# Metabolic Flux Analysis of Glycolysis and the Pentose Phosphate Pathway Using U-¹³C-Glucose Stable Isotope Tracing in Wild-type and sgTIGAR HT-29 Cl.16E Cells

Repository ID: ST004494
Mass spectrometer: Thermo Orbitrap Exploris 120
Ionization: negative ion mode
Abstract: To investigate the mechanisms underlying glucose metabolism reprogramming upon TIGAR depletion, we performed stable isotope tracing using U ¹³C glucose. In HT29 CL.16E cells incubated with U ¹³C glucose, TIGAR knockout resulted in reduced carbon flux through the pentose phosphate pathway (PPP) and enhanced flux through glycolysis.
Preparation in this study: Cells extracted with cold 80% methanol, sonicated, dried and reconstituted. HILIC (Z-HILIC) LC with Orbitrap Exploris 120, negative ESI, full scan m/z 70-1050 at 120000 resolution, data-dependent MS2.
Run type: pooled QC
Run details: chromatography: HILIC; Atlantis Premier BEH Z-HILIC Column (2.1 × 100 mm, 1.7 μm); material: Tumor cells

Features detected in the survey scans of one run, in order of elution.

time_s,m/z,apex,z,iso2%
392,606.8771,1.3e5,1,28
392,1007.8797,1.2e5,2,-
392,534.9029,8.5e4,2,-
392,628.8730,6.7e4,-,-
392,599.8995,6.4e4,-,-
392,708.8269,6.4e4,-,-
392,533.3979,6.2e4,2,-
392,589.9082,5.9e4,-,-
392,459.9125,5.8e4,-,-
392,686.8449,5.5e4,-,-
392,549.3983,5.3e4,-,-
392,857.5486,5.3e4,-,-
392,1025.5295,5.3e4,3,-
392,582.8869,5.0e4,-,-
392,1018.2052,4.7e4,3,-
392,856.8824,4.3e4,-,-
392,556.8853,4.0e4,-,-
392,500.9616,4.0e4,-,-
392,521.9835,3.9e4,-,-
392,597.8857,3.9e4,-,-
392,736.4306,3.9e4,2,-
392,490.9467,3.8e4,-,-
392,773.8857,3.3e4,1,-
392,479.9340,3.3e4,-,-
393,584.8975,1.6e5,1,-
393,777.3846,9.1e4,1,-
393,817.8864,8.8e4,-,-
393,545.8925,7.8e4,2,-
393,791.3803,7.7e4,2,-
393,1028.3520,7.3e4,2,-
393,828.8776,6.9e4,-,-
393,464.9505,6.4e4,-,-
393,1038.5234,6.3e4,3,-
393,806.8944,6.2e4,-,-
393,1045.8363,6.0e4,-,-
393,501.9343,5.8e4,-,-
393,839.8672,5.5e4,2,-
393,513.4230,5.0e4,2,-
393,786.8705,5.0e4,-,-
393,797.3623,4.8e4,2,-
393,406.9657,4.4e4,-,-
393,549.9104,4.4e4,-,-
393,755.9055,3.8e4,-,-
393,1013.8781,3.6e4,-,-
393,860.4327,3.4e4,-,-
393,730.8205,3.2e4,-,-
393,481.9776,3.1e4,-,-
393,531.8991,2.9e4,-,-
393,522.9171,2.9e4,-,-
393,505.9478,2.0e5,-,-
393,790.8809,1.9e5,1,-
393,641.0901,1.7e5,-,-
393,542.8969,1.6e5,-,-
393,527.4158,1.2e5,-,-
393,567.9255,6.8e4,-,-
393,812.8621,6.6e4,-,-
393,1037.8470,6.6e4,-,-
393,1039.3420,5.9e4,-,-
393,463.9221,5.8e4,-,-
393,802.3693,5.0e4,2,-
393,511.4190,4.9e4,-,-
393,864.2115,4.8e4,-,-
393,482.2619,3.7e4,-,-
393,529.9138,3.0e4,-,-
394,798.8693,1.1e5,2,-
394,538.4054,8.6e4,2,-
394,575.9053,7.0e4,-,-
394,616.9110,4.6e4,-,-
394,643.0889,3.8e4,-,-
394,521.9195,3.1e4,-,-
394,516.1137,9.4e4,-,-
394,844.4847,9.2e4,-,-
394,855.4737,5.2e4,-,-
395,843.9841,2.0e5,-,-
395,591.0120,1.9e5,2,-
395,829.9890,1.4e5,-,-
395,840.9778,1.0e5,-,-
395,678.0924,1.0e5,-,-
395,693.0644,9.5e4,-,-
395,818.9994,7.4e4,-,-
395,1042.0086,5.6e4,-,-
395,588.0067,5.4e4,-,-
395,897.0874,1.7e5,2,-
395,894.0803,9.4e4,2,-
396,883.0935,1.4e5,-,-
396,853.6309,9.6e4,-,-
396,711.0691,2.5e5,1,-
396,593.1338,1.6e5,-,-
397,876.1061,2.2e5,2,-
397,794.2087,1.8e5,-,-
397,853.1278,1.5e5,1,-
398,642.0917,8.4e4,-,-
398,887.1682,1.2e5,-,-
398,570.0278,7.9e4,-,-
399,483.1036,9.2e4,-,-
399,671.0560,2.8e5,-,-
399,909.1477,1.1e5,-,-
399,961.1824,8.8e4,2,-
399,538.0215,6.2e4,-,-
399,405.0664,4.9e4,-,-
400,661.0845,1.8e5,2,-
400,709.1151,7.2e4,-,-
400,897.5889,7.0e4,2,-
400,816.1929,6.0e4,-,-
400,903.0633,5.9e4,-,-
400,892.5778,4.8e4,-,-
400,962.6826,3.8e4,-,-
400,731.1023,1.1e5,-,-
400,779.1273,1.1e5,-,-
400,908.0815,9.1e4,1,-
400,683.0664,8.9e4,1,-
400,650.5951,8.5e4,-,-
400,919.0705,7.7e4,-,-
400,580.5192,6.4e4,-,-
400,769.0545,4.6e4,-,-
400,983.1641,4.6e4,2,-
400,585.9987,4.3e4,-,-
400,822.0054,3.5e4,-,-
400,394.9008,3.0e4,-,-
401,693.0659,2.4e5,1,21
401,753.0839,2.1e5,1,-
401,666.0984,1.1e5,2,-
401,711.0273,1.1e5,-,-
401,591.0123,1.0e5,-,-
401,791.0396,5.7e4,-,-
401,737.0992,5.4e4,-,-
401,973.1751,5.4e4,-,-
401,520.9172,5.2e4,-,-
401,838.1714,4.7e4,-,-
401,505.9469,4.6e4,-,-
401,735.0518,4.3e4,-,-
401,677.5908,3.9e4,-,-
401,599.0000,3.1e4,-,-
401,588.0073,3.0e4,-,-
401,464.0001,2.5e5,1,-
401,775.0668,2.3e5,1,14
401,759.0926,2.3e5,1,15
401,797.0486,1.5e5,-,-
401,526.9251,1.3e5,-,-
401,801.1073,1.2e5,1,-
401,841.0956,1.1e5,1,-
401,485.9811,1.0e5,-,-
401,608.9152,9.9e4,-,-
401,699.0710,8.3e4,-,-
401,819.0313,5.0e4,1,-
401,813.0218,4.7e4,-,-
401,762.0654,4.3e4,-,-
401,865.0606,3.7e4,-,-
401,542.8983,3.5e4,-,-
401,857.0711,3.4e4,-,-
401,587.9360,3.3e4,-,-
401,643.0894,3.2e4,-,-
401,715.0470,3.1e4,-,-
402,823.0898,1.0e5,-,-
402,548.9069,8.0e4,-,-
402,845.0720,6.8e4,-,-
402,867.0551,6.3e4,1,-
402,630.9074,5.6e4,-,-
402,781.0763,5.4e4,-,-
402,624.8906,4.7e4,-,-
402,589.9649,4.4e4,-,-
402,583.9576,3.4e4,-,-
402,527.9131,2.9e4,-,-
402,567.9839,4.5e4,-,-
402,889.0368,3.2e4,-,-
403,646.8827,4.0e4,-,-
403,696.1603,6.7e4,1,-
403,718.1420,3.2e4,-,-
404,817.1601,1.1e5,1,17
404,839.1410,5.3e4,-,-
404,795.1783,1.8e5,1,15
404,527.9715,3.9e4,-,-
404,430.2416,3.4e4,-,-
404,487.6642,3.1e4,2,-
405,976.3370,7.2e4,1,-
405,452.0824,9.4e4,1,-
405,639.0484,6.0e4,2,-
405,666.9548,3.4e4,-,-
405,780.9051,3.2e4,-,-
405,840.9250,2.9e4,-,-
406,808.9774,1.1e5,-,-
406,416.9343,8.2e4,-,-
406,790.9620,5.9e4,2,-
406,650.0399,5.3e4,2,-
406,784.0731,5.1e4,-,-
406,952.9228,4.2e4,-,-
406,394.9524,3.8e4,-,-
406,983.9744,3.7e4,-,-
406,830.8931,3.6e4,-,-
406,645.4721,3.4e4,-,-
406,690.9566,3.1e4,-,-
406,956.9697,3.0e4,2,-
406,828.0376,2.9e4,-,-
406,925.1000,2.9e4,-,-
406,1013.9472,2.9e4,-,-
406,660.9461,2.1e5,1,18
406,892.9855,1.8e5,-,-
406,936.9464,1.8e5,1,-
406,914.9656,1.5e5,1,-
406,958.9279,1.5e5,1,-
406,924.4985,9.1e4,2,-
406,641.9669,8.5e4,2,-
406,931.9831,7.5e4,1,-
406,432.9082,7.1e4,-,-
406,682.9685,6.4e4,2,-
406,685.9765,5.9e4,-,-
406,768.9770,5.2e4,-,-
406,415.0175,5.1e4,-,-
406,806.0563,5.0e4,-,-
406,498.9375,5.0e4,-,-
406,886.9535,4.8e4,-,-
406,974.9041,4.6e4,-,-
406,665.4782,4.5e4,-,-
406,712.9857,4.4e4,-,-
406,902.5151,4.2e4,-,-
406,676.4691,4.1e4,-,-
406,745.9232,4.0e4,-,-
406,940.0570,3.9e4,-,-
406,980.9101,3.8e4,-,-
406,648.8886,3.5e4,-,-
406,604.9233,3.4e4,-,-
406,705.0837,3.0e4,-,-
407,616.9819,2.7e5,1,14
407,720.9670,2.4e5,1,6
407,633.9813,2.1e5,2,-
407,913.0075,2.0e5,2,-
407,623.4912,1.8e5,-,-
407,923.9979,1.7e5,1,-
407,465.9818,1.6e5,1,-
407,698.9849,1.3e5,1,-
407,934.9904,1.2e5,1,-
407,945.9793,1.0e5,1,-
407,619.9854,9.8e4,2,-
407,661.1217,9.2e4,1,-
407,779.9691,7.1e4,2,-
407,942.9777,6.6e4,2,-
407,683.1034,6.4e4,-,-
407,405.0659,5.9e4,-,-
407,946.4819,5.7e4,-,-
407,457.6028,5.7e4,2,-
407,953.9690,5.7e4,2,-
407,920.9935,5.5e4,2,-
407,734.9672,5.2e4,-,-
407,631.4792,4.8e4,2,-
407,671.9759,4.6e4,-,-
407,889.9491,4.3e4,-,-
407,652.9581,4.2e4,2,-
407,972.9840,4.2e4,-,-
407,715.9455,3.9e4,-,-
407,932.4849,3.8e4,2,-
407,994.9664,3.7e4,-,-
407,756.9480,3.4e4,-,-
407,867.9649,3.4e4,-,-
407,499.0603,3.4e4,-,-
407,918.0735,3.2e4,-,-
407,798.9467,3.2e4,-,-
407,489.9514,3.2e4,-,-
407,875.9604,3.1e4,-,-
407,906.9524,3.1e4,-,-
407,563.9646,3.1e4,-,-
407,786.9847,2.9e4,-,-
407,559.9705,2.9e4,-,-
407,630.9768,1.5e5,1,-
407,764.9302,1.0e5,1,-
407,704.9904,9.9e4,1,-
407,535.0843,9.7e4,1,-
407,902.0160,8.3e4,-,-
407,707.9679,8.2e4,-,-
407,758.9215,7.8e4,-,-
407,881.9616,7.4e4,2,-
407,935.4888,5.2e4,2,-
407,824.9530,5.1e4,-,-
407,929.0652,5.0e4,-,-
407,736.9393,4.7e4,-,-
407,424.9770,4.6e4,-,-
407,680.9484,4.3e4,-,-
407,815.0151,4.2e4,-,-
407,846.9348,3.9e4,-,-
407,930.9403,3.6e4,-,-
407,808.9091,2.9e4,-,-
408,547.9765,9.9e4,2,-
408,727.9786,9.3e4,-,-
408,870.9684,8.9e4,2,-
408,859.9770,7.6e4,2,-
408,536.9859,6.6e4,2,-
408,748.9559,6.4e4,-,-
408,786.9140,6.0e4,-,-
408,693.9588,4.8e4,2,-
408,729.9503,4.7e4,-,-
408,487.9637,4.1e4,-,-
408,903.9409,3.5e4,-,-
408,682.9323,3.5e4,-,-
408,701.9462,3.1e4,-,-
408,723.9392,3.1e4,-,-
408,558.9708,1.7e5,2,-
408,569.9643,1.5e5,-,-
408,545.1724,5.1e4,-,-
408,900.9393,5.0e4,-,-
408,890.9828,3.9e4,-,-
408,588.9395,3.6e4,-,-
408,828.9355,3.5e4,1,-
408,892.9495,3.1e4,2,-
408,750.9385,2.9e4,-,-
408,811.9499,2.9e4,-,-
409,580.9561,6.4e4,2,-
409,591.9455,5.1e4,-,-
409,515.1609,4.4e4,2,-
409,570.4639,4.1e4,-,-
409,495.9656,3.6e4,1,-
409,582.1175,1.3e5,1,-
409,577.9507,6.9e4,-,-
409,599.9327,4.2e4,-,-
409,817.9427,3.8e4,-,-
410,414.9794,1.6e5,-,-
410,929.2983,1.1e5,1,-
410,614.9165,7.8e4,-,-
410,517.9293,5.0e4,-,-
410,518.9248,4.4e4,-,-
410,604.1000,3.4e4,-,-
410,1012.9002,3.3e4,-,-
410,990.9189,2.9e4,-,-
410,598.9401,1.2e5,-,-
410,636.8989,1.1e5,1,-
410,510.9329,6.9e4,1,-
410,1030.3456,4.6e4,1,-
410,784.9242,2.9e4,-,-
411,576.9493,1.0e5,-,-
411,532.9139,6.9e4,-,-
411,505.9444,5.1e4,-,-
411,601.9187,3.7e4,-,-
411,1034.8803,3.0e4,1,-
411,620.9222,1.3e5,-,-
411,538.9207,9.3e4,-,-
411,702.9238,6.7e4,1,15
411,718.8975,3.3e4,-,-
412,642.9078,6.4e4,-,-
412,658.8820,6.0e4,1,-
412,724.9102,4.1e4,1,-
412,592.9236,4.0e4,-,-
412,415.9816,3.0e4,-,-
415,535.5855,4.1e4,-,-
417,509.0219,3.3e4,1,-
417,632.9523,3.9e4,-,-
418,656.9970,5.7e4,1,7
418,446.9650,4.4e4,-,-
418,468.9459,4.3e4,-,-
418,551.0322,3.9e4,1,-
418,672.9728,3.5e4,-,-
418,566.9238,2.9e4,-,-
419,739.0004,3.0e4,1,-
419,525.0975,2.9e4,1,-
419,528.9686,2.9e4,-,-
419,469.0289,4.5e4,1,-
419,590.9679,4.1e4,1,11
420,550.9493,5.3e4,-,-
425,419.1139,9.1e4,1,-
425,583.1204,7.1e4,1,-
425,397.0487,4.8e4,-,-
425,665.1233,4.3e4,-,-
425,665.0401,3.2e4,1,-
425,533.2046,8.2e4,1,-
425,441.0957,6.9e4,-,-
425,451.2014,5.4e4,1,-
425,697.2109,5.3e4,1,-
425,803.1752,3.9e4,1,-
425,647.2953,3.4e4,1,-
425,555.1866,3.2e4,1,-
425,565.2920,3.2e4,1,-
425,511.1388,2.9e4,1,-
426,607.0816,5.4e4,-,-
426,771.0883,3.8e4,1,-
426,410.9275,3.7e4,-,-
426,721.1718,3.7e4,1,-
426,729.2983,3.1e4,1,-
426,615.2078,7.8e4,-,-
426,689.0845,6.7e4,-,-
426,523.0990,5.5e4,-,-
426,479.0517,4.8e4,-,-
426,561.0541,3.9e4,1,19
426,637.1896,3.4e4,1,-
427,501.1172,1.1e5,1,-
427,525.0782,3.5e4,-,-
427,705.0582,3.3e4,-,-
427,668.1666,3.3e4,1,-
428,605.1022,3.5e4,1,-
439,614.9861,3.7e4,1,-
440,492.9908,7.0e4,1,-
440,450.9801,3.6e4,1,-
441,574.9941,9.1e4,-,-
442,532.9832,4.0e4,-,-
450,451.0455,3.8e4,-,-
450,595.1071,3.4e4,-,-
451,391.1074,6.2e4,1,-
451,513.1032,4.5e4,-,-
451,637.1169,3.0e4,-,-
452,623.9155,6.3e4,-,-
452,555.1138,4.9e4,1,-
452,840.1209,4.1e4,1,25
452,415.0686,4.1e4,-,-
452,650.0526,9.4e4,1,20
